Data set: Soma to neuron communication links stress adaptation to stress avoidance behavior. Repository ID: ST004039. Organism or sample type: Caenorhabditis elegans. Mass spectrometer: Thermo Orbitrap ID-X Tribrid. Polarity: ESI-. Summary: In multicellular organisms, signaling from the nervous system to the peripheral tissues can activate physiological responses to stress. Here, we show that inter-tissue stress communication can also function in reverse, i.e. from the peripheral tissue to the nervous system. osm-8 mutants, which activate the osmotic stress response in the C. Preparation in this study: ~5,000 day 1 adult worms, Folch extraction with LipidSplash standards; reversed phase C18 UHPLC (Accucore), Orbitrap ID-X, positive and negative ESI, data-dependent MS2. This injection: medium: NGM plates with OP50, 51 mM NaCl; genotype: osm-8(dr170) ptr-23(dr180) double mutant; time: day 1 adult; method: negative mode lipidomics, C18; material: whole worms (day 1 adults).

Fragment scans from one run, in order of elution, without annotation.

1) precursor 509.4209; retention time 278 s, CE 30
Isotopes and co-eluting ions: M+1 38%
strong (>30%): 509.418
medium (5-30%): 444.374 294.957 178.920 61.988

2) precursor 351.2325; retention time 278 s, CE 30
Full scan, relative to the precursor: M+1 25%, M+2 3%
strong (>30%): 269.848 233.662 115.001

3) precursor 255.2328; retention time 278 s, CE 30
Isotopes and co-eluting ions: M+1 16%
strong (>30%): 255.233
weak (<5%): 255.303 255.287 255.201 255.161

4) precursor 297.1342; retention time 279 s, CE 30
strong (>30%): 215.092

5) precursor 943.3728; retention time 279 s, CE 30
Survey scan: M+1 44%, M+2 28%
strong (>30%): 943.375
medium (5-30%): 295.266 197.726 116.014 101.419

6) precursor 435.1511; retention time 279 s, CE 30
strong (>30%): 435.152
medium (5-30%): 255.235 59.014 57.035
weak (<5%): 356.857

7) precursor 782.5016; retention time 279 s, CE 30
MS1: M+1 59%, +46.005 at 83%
strong (>30%): 782.500
medium (5-30%): 255.237 86.946 85.166

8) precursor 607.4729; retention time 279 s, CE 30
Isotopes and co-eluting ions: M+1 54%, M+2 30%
strong (>30%): 351.233 255.234
medium (5-30%): 372.036 200.147 64.045

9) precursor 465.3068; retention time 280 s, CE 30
strong (>30%): 405.284 59.014
medium (5-30%): 380.670 293.069 227.871 98.067 61.988

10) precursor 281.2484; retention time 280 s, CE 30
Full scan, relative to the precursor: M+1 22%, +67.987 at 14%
strong (>30%): 281.249
weak (<5%): 281.331 281.183 281.141

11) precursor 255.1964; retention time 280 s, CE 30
strong (>30%): 255.233
weak (<5%): 255.303 255.287 255.201 255.161

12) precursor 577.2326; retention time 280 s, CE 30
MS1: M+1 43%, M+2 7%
strong (>30%): 577.234 561.202 493.139
medium (5-30%): 562.200 176.185 131.171

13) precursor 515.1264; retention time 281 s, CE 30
strong (>30%): 293.071 225.008
medium (5-30%): 478.488 375.456 255.233 77.108 61.988 59.014

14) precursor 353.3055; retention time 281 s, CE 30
strong (>30%): 353.309
medium (5-30%): 210.980 191.855

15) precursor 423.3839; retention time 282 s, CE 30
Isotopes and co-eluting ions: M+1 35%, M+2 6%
strong (>30%): 423.385
weak (<5%): 121.029 113.061 87.008 61.988 59.014 57.035

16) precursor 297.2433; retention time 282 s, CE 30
strong (>30%): 297.244
weak (<5%): 175.865

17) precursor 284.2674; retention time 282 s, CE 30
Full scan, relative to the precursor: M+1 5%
strong (>30%): 284.268
medium (5-30%): 256.110 188.149 59.014

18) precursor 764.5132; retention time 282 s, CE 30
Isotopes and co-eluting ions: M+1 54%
strong (>30%): 764.514
medium (5-30%): 84.947
weak (<5%): 720.394 496.259 403.483 371.354 189.224

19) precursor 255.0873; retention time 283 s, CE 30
strong (>30%): 255.233
weak (<5%): 255.303 255.201 255.161

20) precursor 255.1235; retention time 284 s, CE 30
strong (>30%): 255.233
weak (<5%): 255.304 255.287 255.201 255.162

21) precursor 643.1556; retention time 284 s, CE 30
strong (>30%): 353.036 284.975
medium (5-30%): 421.102 354.034 173.025

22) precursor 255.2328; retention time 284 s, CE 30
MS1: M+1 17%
strong (>30%): 255.233
weak (<5%): 255.304 255.287 255.200 255.162

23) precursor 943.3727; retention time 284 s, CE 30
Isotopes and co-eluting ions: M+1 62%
strong (>30%): 943.378 295.265
medium (5-30%): 659.726 192.118 132.014

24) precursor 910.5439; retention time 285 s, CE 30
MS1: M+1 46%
strong (>30%): 910.556 836.514 281.250
medium (5-30%): 410.643 222.548

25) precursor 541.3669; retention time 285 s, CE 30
strong (>30%): 538.820 368.068 281.246 277.123 168.890 100.010 59.014

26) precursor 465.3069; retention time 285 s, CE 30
strong (>30%): 461.511 123.002 71.882 61.988

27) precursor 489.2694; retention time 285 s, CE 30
strong (>30%): 315.111 283.266 126.982 87.009 59.014

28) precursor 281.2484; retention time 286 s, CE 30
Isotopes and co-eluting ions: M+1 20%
strong (>30%): 281.249
weak (<5%): 281.330 281.312 281.183 281.141

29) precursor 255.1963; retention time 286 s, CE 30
strong (>30%): 255.233
weak (<5%): 255.304 255.287 255.201 255.161 255.122

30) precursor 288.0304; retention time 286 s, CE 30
strong (>30%): 59.014
medium (5-30%): 227.973 203.974
weak (<5%): 185.964

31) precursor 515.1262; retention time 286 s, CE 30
strong (>30%): 293.070 225.008 59.014
medium (5-30%): 451.290 426.186 76.948

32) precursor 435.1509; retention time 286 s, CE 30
strong (>30%): 435.152
medium (5-30%): 255.234 59.014 57.035
weak (<5%): 287.243

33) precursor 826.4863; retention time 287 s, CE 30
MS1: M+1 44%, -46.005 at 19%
strong (>30%): 626.992 546.734 283.268 281.251 111.045
medium (5-30%): 587.765

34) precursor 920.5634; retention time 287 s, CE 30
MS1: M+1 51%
strong (>30%): 319.229 303.234 301.218 168.043
medium (5-30%): 246.745

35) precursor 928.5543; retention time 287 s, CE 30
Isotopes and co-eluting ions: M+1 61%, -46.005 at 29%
strong (>30%): 281.246
medium (5-30%): 280.343 164.679 155.400 136.178

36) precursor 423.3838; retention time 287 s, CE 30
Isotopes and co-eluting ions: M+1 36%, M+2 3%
strong (>30%): 423.385
weak (<5%): 159.084 121.029 87.009 61.988 59.014 57.035

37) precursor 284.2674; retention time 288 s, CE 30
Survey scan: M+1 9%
strong (>30%): 284.267
medium (5-30%): 144.082 133.250 116.218 104.512 90.271 63.605 50.855

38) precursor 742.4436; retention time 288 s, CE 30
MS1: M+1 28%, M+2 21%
strong (>30%): 564.345 524.277 269.249
medium (5-30%): 321.370 149.814

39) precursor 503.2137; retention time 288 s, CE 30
strong (>30%): 503.214
medium (5-30%): 420.918 399.987 274.294 135.055 123.086 113.061 73.962 59.014 55.913

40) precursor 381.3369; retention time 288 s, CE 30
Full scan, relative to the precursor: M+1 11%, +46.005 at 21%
strong (>30%): 381.340
medium (5-30%): 170.036 77.997

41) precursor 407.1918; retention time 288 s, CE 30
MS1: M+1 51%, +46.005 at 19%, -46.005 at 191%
strong (>30%): 197.749 67.569 57.117 53.041

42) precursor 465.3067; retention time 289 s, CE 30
strong (>30%): 405.289 248.883 61.988 59.014
medium (5-30%): 437.290 336.016 250.039

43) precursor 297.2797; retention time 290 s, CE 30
strong (>30%): 297.281
medium (5-30%): 57.035

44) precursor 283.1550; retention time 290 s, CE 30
strong (>30%): 283.156 239.165 99.045 83.050 57.034 50.992

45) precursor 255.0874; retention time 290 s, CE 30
strong (>30%): 255.233
weak (<5%): 255.304 255.287 255.164

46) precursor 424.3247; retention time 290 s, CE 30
strong (>30%): 84.355 73.928 65.879 61.988 53.167 52.098 50.443

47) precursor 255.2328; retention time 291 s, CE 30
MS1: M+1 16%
strong (>30%): 255.233
weak (<5%): 255.304 255.287 255.163

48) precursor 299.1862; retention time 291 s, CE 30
strong (>30%): 299.189 113.061 99.046 87.009 59.014
medium (5-30%): 98.932 96.106 73.030

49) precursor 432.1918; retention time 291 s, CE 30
strong (>30%): 401.127 400.124 255.233
medium (5-30%): 432.196 264.066 256.234 228.163 161.895 61.988 59.014

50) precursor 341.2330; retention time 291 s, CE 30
strong (>30%): 341.236 87.009 59.014
medium (5-30%): 160.158

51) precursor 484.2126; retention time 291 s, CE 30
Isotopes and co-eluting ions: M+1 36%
strong (>30%): 255.233 59.014
medium (5-30%): 424.188 386.862 183.780 67.966 61.988
